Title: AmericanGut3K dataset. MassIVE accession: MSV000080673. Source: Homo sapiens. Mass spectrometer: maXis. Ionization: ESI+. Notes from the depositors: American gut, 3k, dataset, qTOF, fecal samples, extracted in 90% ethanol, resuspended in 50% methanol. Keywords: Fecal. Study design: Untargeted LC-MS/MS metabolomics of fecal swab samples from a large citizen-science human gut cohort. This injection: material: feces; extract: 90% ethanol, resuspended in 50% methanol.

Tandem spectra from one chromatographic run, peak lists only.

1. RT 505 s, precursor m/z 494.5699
83.0506 2%
98.9844 21%
133.0829 3%
151.1503 2%
157.1219 2%
167.1490 3%
167.1805 2%
205.8511 2%
217.1996 3%
255.2465 2%
256.2197 2%
267.1836 4%
271.0139 2%
282.8129 2%
284.8211 3%
300.2903 2%
435.2466 2%
435.3583 3%
477.3487 2%
481.1840 2%
489.8805 2%
494.5676 100%

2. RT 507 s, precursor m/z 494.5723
80.9750 3%
94.9032 4%
97.1033 3%
98.9845 11%
116.9932 3%
177.1285 3%
195.1793 3%
212.2342 2%
259.1979 3%
261.2623 3%
267.1696 3%
268.1745 2%
367.7088 3%
408.7209 2%
435.3496 5%
437.3531 2%
476.3808 3%
492.5482 3%
494.5656 100%

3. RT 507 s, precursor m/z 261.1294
189.0517 9%
236.8834 6%
259.1115 12%
261.1294 100%

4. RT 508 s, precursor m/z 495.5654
81.0355 8%
83.0874 6%
98.9827 44%
187.0373 6%
203.1246 5%
267.1731 13%
339.3402 5%
389.2725 9%
435.3602 15%
436.1599 9%
437.2345 4%
439.8343 7%
440.8442 7%
471.2854 5%
493.2005 9%
493.4999 5%
493.5491 5%
493.8754 6%
495.5703 100%

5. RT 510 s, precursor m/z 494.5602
98.9857 13%
100.1072 2%
100.9891 2%
151.0944 2%
165.1590 2%
177.1193 2%
190.1257 1%
240.1651 2%
242.2849 10%
255.2320 3%
267.1716 3%
269.8026 2%
293.1862 2%
405.1710 1%
435.2702 2%
436.3636 3%
438.2461 2%
447.3596 2%
476.2019 2%
494.5660 100%

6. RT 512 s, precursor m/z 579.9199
81.0303 21%
87.0371 19%
89.0555 19%
117.0922 26%
157.1189 21%
173.1524 100%
185.1350 42%
203.1243 26%
214.1551 54%
221.2700 22%
243.1782 31%
250.2545 30%
292.2273 21%
350.2614 22%
369.2318 21%
385.8023 23%
487.3199 24%
491.2860 22%
517.7617 26%
553.4549 24%
577.3448 26%
579.9158 76%

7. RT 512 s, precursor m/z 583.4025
113.0642 10%
117.0935 24%
121.0277 9%
141.1669 10%
142.0852 20%
145.1216 14%
157.1206 13%
159.1470 13%
173.1530 12%
175.1348 13%
194.9566 12%
200.1168 12%
214.1564 27%
273.2027 14%
489.5293 13%
522.2900 12%
544.3909 12%
558.0148 14%
571.8984 12%
581.2837 15%
581.3707 11%
583.4074 100%

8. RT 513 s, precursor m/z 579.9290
81.0315 36%
89.0601 28%
115.0741 33%
115.1137 100%
117.0900 58%
158.1320 28%
175.1418 61%
185.1048 44%
185.1358 45%
199.1361 29%
226.8775 28%
233.1767 39%
243.1781 57%
246.1342 32%
275.2708 34%
282.2766 30%
301.7220 30%
406.3264 26%
505.3496 26%
545.3876 28%
571.9207 39%
576.4036 38%

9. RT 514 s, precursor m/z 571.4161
81.0307 60%
99.0794 9%
101.0967 20%
115.0771 7%
115.1112 73%
117.0923 19%
159.1426 9%
173.1533 100%
174.1588 8%
175.1328 26%
185.1345 33%
214.1546 49%
231.1965 42%
233.1728 11%
243.1788 11%
289.2362 7%
330.2362 8%
371.2398 13%
429.2841 10%
430.2870 7%
487.3199 6%
568.3389 6%

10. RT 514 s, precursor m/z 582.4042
81.0302 7%
115.1127 6%
141.0581 3%
185.1364 4%
200.1279 4%
214.1598 3%
243.1714 7%
259.0881 4%
272.1979 7%
302.1769 3%
313.2143 4%
417.3080 5%
512.7584 4%
558.0101 4%
572.3871 4%
579.2534 5%
579.5358 3%
580.0542 5%
580.3931 6%
580.4611 3%
580.6608 3%
582.4037 100%

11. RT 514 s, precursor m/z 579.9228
85.1058 47%
115.1129 65%
116.1185 35%
117.0911 64%
173.1559 82%
174.1554 62%
175.1063 34%
175.1301 38%
175.1509 31%
184.0523 38%
185.1417 100%
206.1059 45%
214.1531 45%
224.9866 30%
260.1849 34%
299.1421 30%
301.2075 56%
331.2001 35%
399.2227 47%
499.3830 32%
547.6434 40%
579.9229 88%

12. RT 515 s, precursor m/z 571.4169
81.0331 36%
86.0602 20%
115.1129 65%
117.0894 26%
173.1509 100%
175.1353 18%
176.1397 11%
185.1336 53%
214.1510 42%
231.1623 10%
231.1956 51%
233.1727 17%
243.1734 23%
270.7005 11%
289.2332 13%
291.2195 15%
347.2810 12%
427.3013 12%
452.3288 11%
547.3646 11%
552.5072 11%
568.5645 12%

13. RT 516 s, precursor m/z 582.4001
82.9411 5%
87.0425 7%
89.0576 5%
115.1123 5%
117.0911 9%
127.1526 7%
173.1506 6%
191.1608 4%
229.1462 6%
243.1764 5%
328.3207 5%
330.7344 5%
355.2565 5%
405.3546 5%
447.3071 5%
495.9961 4%
558.0215 7%
559.8868 5%
579.7278 4%
579.9647 4%
580.7277 5%
582.4042 100%

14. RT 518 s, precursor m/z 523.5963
99.0416 4%
186.1235 4%
186.9277 3%
190.9011 8%
227.2029 3%
246.8371 4%
270.3113 6%
304.8105 4%
316.6590 4%
337.2323 3%
372.3895 4%
403.2856 4%
449.7568 3%
457.8231 3%
465.1962 3%
482.4967 4%
495.3498 5%
521.2440 6%
521.3156 8%
521.3860 3%
521.6073 4%
523.6033 100%

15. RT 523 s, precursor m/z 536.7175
87.0450 22%
117.0824 8%
146.1136 11%
151.9331 10%
170.0601 9%
175.1326 33%
186.1269 12%
201.9967 8%
224.1232 10%
233.1761 11%
256.2542 8%
264.7032 8%
280.9183 11%
281.3000 16%
282.2797 100%
283.2829 43%
283.7312 9%
299.3124 9%
313.3313 9%
356.0757 8%
359.1020 12%
360.2425 12%

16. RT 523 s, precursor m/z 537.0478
108.0859 10%
117.0905 9%
156.9937 12%
157.0927 9%
175.1334 9%
186.1259 10%
198.9120 14%
203.1292 9%
207.2150 8%
233.1756 24%
255.1589 10%
256.2579 14%
268.2962 8%
282.2802 100%
283.2830 8%
293.2185 8%
299.3199 8%
311.2880 8%
343.1956 8%
353.2763 9%
371.1106 15%
514.6935 8%

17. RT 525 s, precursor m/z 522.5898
118.0920 1%
135.1159 2%
190.9053 5%
191.9064 1%
241.0907 1%
253.1230 1%
268.2647 2%
270.3154 4%
271.3246 1%
290.8173 1%
399.8470 1%
427.3752 1%
503.4135 2%
519.4508 2%
522.5975 100%

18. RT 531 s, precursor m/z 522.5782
137.0651 47%
157.0859 30%
190.9034 100%
194.0331 36%
208.9121 53%
214.0265 30%
260.9533 43%
263.2026 49%
270.3220 54%
289.0744 29%
353.1490 43%
354.1530 32%
359.9972 38%
381.2932 57%
383.2234 29%
507.4136 26%
509.4052 29%
514.6900 26%
519.1346 29%
519.4050 26%
520.3158 34%
520.5884 53%

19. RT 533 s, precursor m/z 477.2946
87.0437 4%
98.9838 100%
131.0779 4%
143.1076 4%
173.0112 3%
177.1688 5%
205.1583 3%
253.0386 10%
267.1692 21%
309.1007 7%
365.1709 11%
405.1831 6%
419.2323 6%
420.2426 3%
421.2349 8%
422.2454 7%
435.3593 12%
436.3692 13%
437.3604 4%
474.2861 6%
475.2871 4%
475.3962 3%

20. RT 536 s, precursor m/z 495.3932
98.9846 100%
116.9949 5%
133.0694 6%
228.2612 4%
234.2350 4%
253.0392 4%
255.2355 6%
267.1694 19%
284.8214 8%
285.8131 4%
313.1768 4%
352.8524 5%
365.1697 4%
369.2761 4%
426.2081 4%
435.3577 25%
436.3631 10%
450.3116 4%
477.2836 5%
491.8526 6%
493.4375 5%
493.5159 6%

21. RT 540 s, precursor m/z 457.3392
83.0861 4%
105.0675 2%
116.9908 4%
118.9472 3%
209.0732 4%
212.1120 3%
223.1135 6%
287.1682 3%
291.1581 3%
341.2296 3%
341.2794 3%
342.7707 3%
399.1523 2%
411.2885 3%
437.4197 3%
451.4464 2%
454.3199 4%
455.3406 7%
455.4055 3%
457.3426 100%

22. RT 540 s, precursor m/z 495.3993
85.0999 3%
98.9844 100%
100.9888 4%
113.1360 3%
128.1480 4%
139.1099 3%
189.0797 4%
267.1772 11%
284.8051 6%
289.1480 4%
302.3483 4%
435.3570 34%
437.2283 5%
457.3329 6%
458.3451 4%
493.0436 3%
493.3065 4%
493.5458 4%

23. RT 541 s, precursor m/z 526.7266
87.0421 9%
89.0599 7%
99.0782 8%
150.0504 9%
177.1009 7%
190.9050 30%
191.8987 12%
208.9102 11%
209.9574 7%
227.1983 7%
233.2286 7%
319.2734 11%
355.3123 6%
386.1812 6%
409.2272 8%
463.3405 6%
507.3810 6%
522.6404 8%
523.6040 100%
524.3150 14%
524.6055 38%
525.1830 6%

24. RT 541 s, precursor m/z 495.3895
80.9750 6%
86.0939 5%
87.0427 9%
98.9837 100%
99.9923 5%
116.9946 18%
169.1979 8%
171.1416 6%
186.1412 9%
234.1082 7%
267.1771 16%
302.1570 5%
433.3385 6%
435.3628 19%
453.3300 9%
454.3467 9%
457.3430 14%
485.8772 7%
488.9853 6%
493.2329 7%
493.5481 15%
495.3851 8%

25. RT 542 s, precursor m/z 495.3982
98.9835 100%
109.0981 8%
116.9971 7%
157.1227 5%
195.1294 5%
213.1745 4%
236.8506 5%
240.2725 3%
267.1721 25%
284.1780 3%
284.7971 3%
398.2393 3%
432.8888 4%
435.3601 16%
436.3582 9%
437.2213 4%
480.2892 4%
493.2527 5%
493.3593 4%

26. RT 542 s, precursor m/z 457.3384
99.1176 8%
138.1246 7%
155.0429 7%
171.0064 7%
208.9066 8%
223.0755 6%
225.0616 7%
245.1091 6%
267.7819 7%
352.8177 8%
393.0486 7%
411.2557 7%
426.1525 4%
454.3538 7%
455.2564 5%
455.3103 5%
455.3953 8%
457.3425 100%

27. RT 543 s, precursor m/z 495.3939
85.1030 6%
98.9843 100%
111.1144 5%
165.9206 6%
187.0846 6%
251.0769 7%
267.1693 17%
268.1756 7%
272.3269 5%
285.1761 5%
297.1649 5%
311.3064 7%
389.2331 6%
398.3877 5%
435.2768 7%
435.3552 29%
436.3670 11%
453.6758 5%
457.3446 16%
460.4907 5%
475.4143 9%
493.2306 6%

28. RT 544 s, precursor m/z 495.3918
85.0888 3%
85.1043 5%
87.0492 6%
98.9846 100%
111.1151 3%
116.9950 4%
267.1764 15%
268.1723 4%
311.9317 3%
381.3374 3%
419.4069 4%
434.4839 4%
435.3595 16%
453.3440 3%
456.1159 5%
493.3778 3%

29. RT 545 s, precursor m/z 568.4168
281.2955 19%
282.2792 69%
283.2818 25%
299.3081 16%
300.3066 4%
309.3273 15%
310.3112 100%
311.3131 27%
327.3379 12%
328.3377 4%
565.5668 91%
566.5692 41%

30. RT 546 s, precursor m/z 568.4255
117.0923 5%
175.1338 6%
233.1765 3%
281.2942 21%
282.2798 100%
283.2817 26%
284.2862 6%
299.3048 16%
309.3278 11%
310.3102 90%
311.3148 32%
327.3370 24%
328.3389 4%
565.5681 96%
566.5700 50%

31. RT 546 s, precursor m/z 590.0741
81.0308 6%
116.0411 5%
123.0549 6%
211.2121 4%
221.9688 5%
227.2015 6%
233.1801 8%
302.2069 5%
307.2779 5%
310.2562 5%
310.3110 33%
311.3069 7%
378.2934 6%
388.7578 5%
435.3581 6%
532.2535 5%
587.3202 7%
587.3881 5%
587.5474 100%
588.3215 6%
588.4716 5%
588.5508 59%

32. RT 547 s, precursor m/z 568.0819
117.0911 4%
175.1328 5%
233.1751 4%
281.2932 11%
282.2802 100%
283.2820 24%
299.3060 16%
309.3292 21%
310.3121 89%
311.3154 19%
312.3136 5%
327.3369 23%
328.3433 4%
565.5690 98%
566.5701 45%

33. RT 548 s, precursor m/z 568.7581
99.0819 5%
117.0893 6%
175.1358 7%
281.2975 16%
282.2800 100%
283.2827 28%
299.3046 21%
309.3286 13%
310.3113 93%
311.3139 31%
312.3218 3%
327.3389 16%
328.3336 6%
565.5679 49%
566.5125 3%
566.5715 50%

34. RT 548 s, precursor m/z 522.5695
85.1030 26%
98.9825 32%
125.8748 48%
149.0488 25%
168.9207 100%
170.0905 25%
177.0399 31%
190.8965 69%
208.9136 28%
248.8481 39%
251.1489 26%
258.7861 25%
299.0606 26%
309.8795 41%
343.2245 23%
358.7701 25%
367.7953 25%
371.0711 28%
458.7433 33%
461.4534 37%
520.2006 24%
520.3616 32%

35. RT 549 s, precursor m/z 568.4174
117.0924 8%
146.1112 3%
175.1322 6%
281.2993 6%
282.2802 73%
283.2823 14%
299.3072 16%
300.3136 6%
309.3273 12%
310.3114 70%
311.3123 22%
327.3368 26%
328.3454 5%
565.5676 100%
566.5715 43%

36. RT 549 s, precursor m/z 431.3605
84.0839 3%
98.9850 100%
116.9934 7%
165.0957 7%
166.0612 5%
167.0655 5%
168.0712 4%
169.2009 7%
171.1138 4%
179.0698 4%
188.0818 3%
192.8484 4%
207.1011 3%
208.1097 3%
217.1236 3%
267.1724 6%
275.1143 4%
291.3132 5%
429.0945 4%
429.2876 18%
429.3570 3%
431.3598 21%

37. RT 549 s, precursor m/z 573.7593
81.0291 18%
87.0450 14%
117.0896 80%
125.1311 11%
137.1035 11%
146.1095 12%
146.9165 11%
149.0432 12%
175.1325 100%
186.0928 12%
186.1224 16%
233.1751 28%
243.9315 9%
291.2226 24%
313.2036 10%
316.2006 9%
331.2000 10%
369.2519 12%
427.2962 9%
445.3216 11%
501.4011 13%
571.3501 9%

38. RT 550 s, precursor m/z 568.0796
115.0730 3%
117.0893 9%
137.1076 5%
146.1115 3%
175.1339 12%
233.1732 6%
281.2961 13%
282.2803 63%
283.2826 16%
299.3060 14%
300.3089 4%
309.3278 13%
310.3104 55%
311.3141 15%
327.3379 9%
328.3356 4%
565.4862 3%
565.5686 100%
566.5698 45%

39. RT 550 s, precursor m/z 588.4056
81.1025 39%
87.0473 53%
95.0858 50%
99.0829 39%
102.1007 59%
117.0899 100%
133.0994 42%
145.1011 48%
146.1114 45%
155.0557 39%
177.1351 44%
181.0769 50%
181.1278 58%
244.1635 62%
273.6940 47%
310.3176 66%
326.2700 45%
336.1000 59%
454.3473 55%
527.1155 47%
586.0626 84%
586.6134 56%

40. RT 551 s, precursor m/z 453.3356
98.9844 52%
125.0929 7%
187.0343 15%
241.1591 10%
267.1632 11%
269.7871 10%
284.8111 6%
349.1647 6%
357.2075 12%
391.1952 7%
426.0602 6%
435.3557 15%
437.3613 7%
451.3783 7%
453.3389 100%

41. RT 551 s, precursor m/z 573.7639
99.0786 10%
108.0767 11%
115.0835 14%
117.0915 100%
145.0929 11%
158.0696 10%
175.0992 12%
175.1315 75%
186.1272 12%
215.1494 22%
233.1741 34%
244.1628 10%
246.8209 10%
290.2035 10%
389.2993 11%
429.2834 27%
489.9945 12%
508.0517 10%
528.3624 12%
570.3638 15%
571.4332 19%
572.0356 22%

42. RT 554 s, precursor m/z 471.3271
87.0440 6%
118.9993 5%
215.1752 6%
233.2289 7%
283.1126 5%
304.9766 4%
353.1552 7%
397.2689 8%
410.0431 6%
423.3441 4%
427.3009 5%
469.2067 5%
471.3267 100%

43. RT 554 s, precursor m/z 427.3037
87.0437 5%
90.9749 4%
117.0929 6%
131.0865 6%
135.0642 4%
151.0764 9%
165.0894 12%
171.1329 6%
175.1481 7%
183.0311 4%
207.0910 5%
207.1177 4%
305.2154 5%
320.2610 5%
336.3149 6%
337.1257 6%
351.2159 4%
356.2821 6%
369.1582 6%
397.3762 5%
402.3454 7%
427.3060 100%

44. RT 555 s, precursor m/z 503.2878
83.0866 9%
109.0732 8%
265.2205 7%
335.3487 7%
368.7156 9%
385.2484 5%
449.3722 6%
457.2782 5%
457.9948 7%
493.8184 6%
501.2666 15%
501.2969 11%
501.3355 17%
501.3908 9%
503.2860 100%

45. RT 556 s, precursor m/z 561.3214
99.0797 7%
124.0862 29%
197.1309 6%
281.2741 7%
281.2988 21%
282.2793 90%
283.2780 6%
299.3065 13%
309.3300 11%
310.2444 7%
310.3110 100%
321.0862 6%
327.3288 15%
445.1773 6%
457.2235 5%
457.2805 9%
515.3167 6%
558.5124 11%
559.3804 63%
559.5170 12%
559.5518 7%
561.3270 58%

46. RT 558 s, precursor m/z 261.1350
175.0631 100%
179.0972 40%
215.0833 24%
220.0410 28%
231.0319 48%
244.1720 24%

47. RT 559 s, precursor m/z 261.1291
88.9372 8%
92.9820 5%
147.0640 8%
246.0438 5%
254.2525 14%
261.1291 100%

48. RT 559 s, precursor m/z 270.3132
83.0869 12%
85.1007 12%
89.0421 6%
99.1183 11%
111.9346 11%
171.0824 8%
185.1272 13%
234.1996 11%
259.0110 10%
270.3148 100%

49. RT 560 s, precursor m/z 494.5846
98.9841 100%
116.9971 3%
171.0184 8%
175.1410 5%
212.9732 3%
215.2485 3%
227.1862 3%
253.8773 6%
257.2447 3%
267.1725 13%
275.1074 5%
285.1917 5%
321.2007 4%
355.1549 4%
375.2471 3%
377.1339 4%
435.0332 4%
435.3579 18%
436.3669 21%
478.4958 5%
491.4702 3%
492.5138 4%

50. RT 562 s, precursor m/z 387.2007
80.9465 7%
89.0461 5%
123.1127 4%
151.0716 5%
223.2067 6%
226.0431 5%
245.1945 8%
255.2046 5%
283.1564 7%
287.2624 5%
341.1999 24%
342.2038 3%
355.3171 4%
370.0189 5%
371.2432 7%
372.0605 5%
384.3503 4%
385.2535 27%
385.2965 10%
385.3332 5%
387.1982 100%

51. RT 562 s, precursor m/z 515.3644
81.0320 71%
83.0865 71%
98.9819 76%
117.0926 60%
175.1378 100%
201.8665 74%
250.0307 47%
256.2360 63%
257.2696 66%
275.2581 63%
283.2627 42%
284.8147 50%
399.0051 66%
411.1666 58%
435.2193 58%
460.9452 95%
470.3253 66%
471.2692 63%
471.3018 50%
499.2650 60%
512.2864 47%
512.5175 89%

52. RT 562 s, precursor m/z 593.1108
101.0941 10%
117.0906 100%
118.1018 17%
175.1328 60%
176.1316 13%
186.1231 31%
195.1145 13%
204.1614 12%
215.1434 43%
233.1741 55%
244.1678 27%
264.2672 21%
273.1880 35%
291.2166 27%
299.0644 12%
310.3160 22%
327.3394 17%
527.4282 11%
561.3657 11%
576.5781 19%
588.5890 11%
591.3663 21%

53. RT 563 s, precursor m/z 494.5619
89.0627 2%
98.9837 38%
99.0781 3%
101.0963 3%
119.0889 3%
161.0808 2%
196.9766 2%
213.1134 2%
267.1711 5%
307.2552 2%
329.0113 3%
365.1818 2%
368.1835 3%
435.2762 3%
435.3228 3%
435.3645 10%
436.3331 2%
448.2196 2%
451.3601 2%
451.3908 2%
474.4326 2%
494.5647 100%

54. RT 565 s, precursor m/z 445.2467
146.9195 9%
221.1386 9%
248.0405 11%
315.8640 8%
360.0398 9%
367.2699 11%
399.2387 33%
403.4077 11%
429.0882 10%
442.3269 16%
443.2495 32%
443.3347 100%

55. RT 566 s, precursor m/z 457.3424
83.0509 4%
98.9842 6%
147.1042 6%
152.0760 8%
171.0129 6%
223.1118 6%
269.0965 6%
274.2781 7%
295.1123 5%
335.6530 7%
359.0466 7%
390.9665 6%
401.3816 8%
413.2499 5%
419.9641 8%
455.1402 5%
455.2635 4%
455.8139 5%
457.3369 100%

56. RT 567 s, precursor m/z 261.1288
85.1017 4%
151.1449 4%
200.0698 3%
201.1605 4%
231.0378 5%
259.1068 5%
261.1321 100%

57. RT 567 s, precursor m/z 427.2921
90.9747 100%
118.9954 45%
124.0444 38%
150.0698 72%
165.0856 40%
167.1065 40%
177.0714 58%
203.1262 30%
228.1574 30%
247.0982 49%
261.1482 42%
271.8924 57%
273.2488 58%
300.9222 45%
317.9997 60%
343.0559 49%
357.3055 51%
408.0924 53%
424.4974 53%
425.2854 32%

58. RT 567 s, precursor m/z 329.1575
90.9771 6%
124.0860 9%
143.0800 12%
193.0107 7%
268.2628 5%
282.2840 15%
327.1707 8%
327.2023 8%
329.1584 100%

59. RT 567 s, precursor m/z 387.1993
86.0588 4%
87.0419 6%
299.0709 5%
304.9661 5%
312.3219 6%
341.1891 10%
371.2311 6%
385.1753 7%
385.2506 51%
385.2899 6%
387.2022 100%

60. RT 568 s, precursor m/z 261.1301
175.0678 5%
216.0071 5%
217.1041 4%
246.0474 5%
261.1292 100%

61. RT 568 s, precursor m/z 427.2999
90.9776 5%
159.1160 4%
205.1071 8%
275.1033 5%
319.3061 3%
336.3147 4%
409.2726 4%
424.4961 8%
427.3015 100%

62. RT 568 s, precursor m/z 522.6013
87.0353 1%
190.8999 13%
192.9070 1%
200.0567 1%
203.0520 1%
204.1777 2%
208.9143 2%
233.0340 2%
256.2651 1%
268.2732 2%
325.0132 2%
343.2558 2%
345.2066 2%
429.8654 1%
464.2897 1%
479.2906 1%
479.3282 1%
480.5186 2%
481.0730 2%
506.5240 1%
520.5870 2%
522.5965 100%

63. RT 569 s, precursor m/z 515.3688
137.1252 60%
176.9584 55%
181.9590 53%
190.8945 55%
223.1175 35%
257.2686 33%
263.1201 73%
269.1340 40%
288.8372 36%
301.1625 36%
350.7767 38%
351.1938 42%
368.3456 38%
412.1568 44%
427.2507 49%
435.3492 36%
467.2292 33%
470.2988 35%
512.2894 38%
512.3815 36%
513.3226 100%
513.3631 60%
